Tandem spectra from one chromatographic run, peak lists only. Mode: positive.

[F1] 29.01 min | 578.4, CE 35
Strong (30-100%): 560.0

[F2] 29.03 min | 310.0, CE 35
Medium (5-30%): 122.9, 280.8, 292.7
Strong (30-100%): 251.8, 263.7, 291.8

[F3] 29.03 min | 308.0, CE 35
Medium (5-30%): 168.8, 181.9, 236.8, 247.9, 261.3, 272.2, 281.9
Strong (30-100%): 249.8, 253.8, 290.0

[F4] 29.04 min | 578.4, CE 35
Strong (30-100%): 578.1

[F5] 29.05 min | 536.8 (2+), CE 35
Weak (0-5%): 539.8, 1016.2
Medium (5-30%): 1034.1, 1035.2, 1036.3
Strong (30-100%): 537.0

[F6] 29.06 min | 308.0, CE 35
Strong (30-100%): 307.6

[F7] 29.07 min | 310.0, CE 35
Medium (5-30%): 161.9, 246.2, 250.0, 268.8, 281.8, 306.9
Strong (30-100%): 263.8, 273.8, 292.8, 300.3

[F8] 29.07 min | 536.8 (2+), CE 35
Weak (0-5%): 539.0, 1016.1, 1034.0, 1035.1, 1036.2
Strong (30-100%): 536.6

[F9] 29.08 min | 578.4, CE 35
Strong (30-100%): 578.0

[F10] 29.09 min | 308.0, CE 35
Weak (0-5%): 258.2, 261.9, 272.2
Medium (5-30%): 277.8
Strong (30-100%): 265.7, 289.8, 290.7

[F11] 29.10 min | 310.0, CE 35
Medium (5-30%): 283.8, 292.2
Strong (30-100%): 274.0, 277.8, 292.9

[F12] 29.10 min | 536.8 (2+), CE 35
Weak (0-5%): 538.8, 1016.0, 1017.0, 1034.1, 1035.1, 1036.1
Strong (30-100%): 536.4, 537.0

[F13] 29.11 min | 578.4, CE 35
Weak (0-5%): 559.9
Strong (30-100%): 578.0

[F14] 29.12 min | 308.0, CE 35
Weak (0-5%): 248.8
Medium (5-30%): 251.7, 279.8, 281.8
Strong (30-100%): 289.8, 290.8

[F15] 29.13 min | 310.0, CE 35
Weak (0-5%): 171.9
Medium (5-30%): 189.9, 266.8, 289.9, 298.8
Strong (30-100%): 263.8, 274.2, 282.2, 292.7, 301.1

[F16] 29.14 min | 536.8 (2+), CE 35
Weak (0-5%): 538.3, 539.2, 1016.2, 1033.5, 1035.1, 1036.2
Medium (5-30%): 1034.2
Strong (30-100%): 536.4, 537.0

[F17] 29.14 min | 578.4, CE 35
Strong (30-100%): 578.0

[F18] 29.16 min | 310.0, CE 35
Weak (0-5%): 190.9
Medium (5-30%): 252.1, 264.7, 281.8
Strong (30-100%): 267.7, 291.7, 292.8

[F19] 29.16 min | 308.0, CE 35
Weak (0-5%): 141.0
Medium (5-30%): 234.8, 266.8
Strong (30-100%): 285.0, 289.7, 290.8

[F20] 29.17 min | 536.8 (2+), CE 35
Weak (0-5%): 539.0, 1016.1, 1034.1, 1035.1, 1036.2
Strong (30-100%): 536.5

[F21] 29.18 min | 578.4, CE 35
Strong (30-100%): 578.0

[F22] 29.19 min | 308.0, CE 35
Weak (0-5%): 287.2
Medium (5-30%): 265.7, 272.1, 272.8, 279.8, 284.3
Strong (30-100%): 290.7

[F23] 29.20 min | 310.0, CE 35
Medium (5-30%): 265.0, 271.1, 274.8, 290.9, 300.1
Strong (30-100%): 151.9, 263.7, 268.9, 291.9, 292.8

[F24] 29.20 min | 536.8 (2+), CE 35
Weak (0-5%): 1016.1, 1034.1, 1035.1, 1036.2
Strong (30-100%): 536.6

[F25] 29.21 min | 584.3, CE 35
Medium (5-30%): 439.0
Strong (30-100%): 419.9, 421.0, 437.9

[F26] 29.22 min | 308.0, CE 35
Medium (5-30%): 181.9, 255.0, 279.8, 290.0, 296.9
Strong (30-100%): 266.2, 272.8, 280.7, 290.7

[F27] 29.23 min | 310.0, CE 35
Medium (5-30%): 268.7
Strong (30-100%): 234.8, 250.9, 273.8, 275.2

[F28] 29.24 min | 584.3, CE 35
Medium (5-30%): 437.9, 438.9
Strong (30-100%): 419.9, 421.0

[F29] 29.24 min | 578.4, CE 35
Strong (30-100%): 578.1

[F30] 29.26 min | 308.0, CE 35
Medium (5-30%): 279.8, 280.9, 291.1
Strong (30-100%): 235.1, 248.8, 272.0, 272.7, 287.8, 298.8

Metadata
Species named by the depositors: Solanum lycopersicum
Acquired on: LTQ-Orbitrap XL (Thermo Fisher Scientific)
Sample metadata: organism: Solanum lycopersicum; dev stage: stage 1 fruit; ecotype: Micro-Tom; tissue: fruit; cultivar: Micro-Tom
Dataset: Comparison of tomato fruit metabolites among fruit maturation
